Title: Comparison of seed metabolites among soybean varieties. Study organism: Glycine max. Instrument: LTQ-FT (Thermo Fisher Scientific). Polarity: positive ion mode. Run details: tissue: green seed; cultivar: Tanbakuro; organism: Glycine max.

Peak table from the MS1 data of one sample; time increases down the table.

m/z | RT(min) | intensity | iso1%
378.016 | 31.74 | 2.0e3 | -
702.508 | 31.82 | 1.4e3 | -
551.351 | 31.86 | 1.8e3 | -
810.461 | 31.86 | 1.6e3 | -
1061.555 | 31.90 | 3.9e3 | -
304.634 | 31.90 | 1.4e3 | -
1101.639 | 31.90 | 1.3e3 | -
1118.552 | 31.90 | 1.1e3 | -
224.186 | 31.90 | 9.8e2 | -
941.548 | 31.94 | 2.4e3 | -
1085.755 | 31.94 | 1.7e3 | 83
1086.682 | 31.98 | 4.2e3 | 43
542.779 | 31.98 | 3.5e3 | 45
542.730 | 31.98 | 2.3e3 | 67
1086.723 | 31.98 | 2.2e3 | 55
542.720 | 31.98 | 2.2e3 | -
542.740 | 31.98 | 2.0e3 | 94
797.514 | 31.98 | 1.5e3 | -
610.260 | 31.98 | 1.3e3 | -
1086.069 | 31.98 | 1.2e3 | 229
1102.828 | 31.98 | 1.2e3 | -
610.211 | 31.98 | 8.0e2 | -
610.233 | 31.98 | 7.7e2 | -
1085.338 | 32.01 | 1.8e3 | 275
1085.219 | 32.01 | 1.7e3 | 137
523.359 | 32.01 | 1.7e3 | -
542.787 | 32.01 | 1.6e3 | 77
542.801 | 32.01 | 1.6e3 | 79
609.228 | 32.01 | 1.2e3 | -
1086.342 | 32.01 | 1.2e3 | -
1119.650 | 32.01 | 1.1e3 | -
189.015 | 32.01 | 1.1e3 | -
797.492 | 32.05 | 2.3e3 | -
376.019 | 32.05 | 2.0e3 | -
797.382 | 32.05 | 1.3e3 | -
380.022 | 32.05 | 1.3e3 | -
379.028 | 32.05 | 1.2e3 | -
543.301 | 32.05 | 1.2e3 | -
377.029 | 32.05 | 8.3e2 | -
1155.560 | 32.09 | 4.1e3 | 50
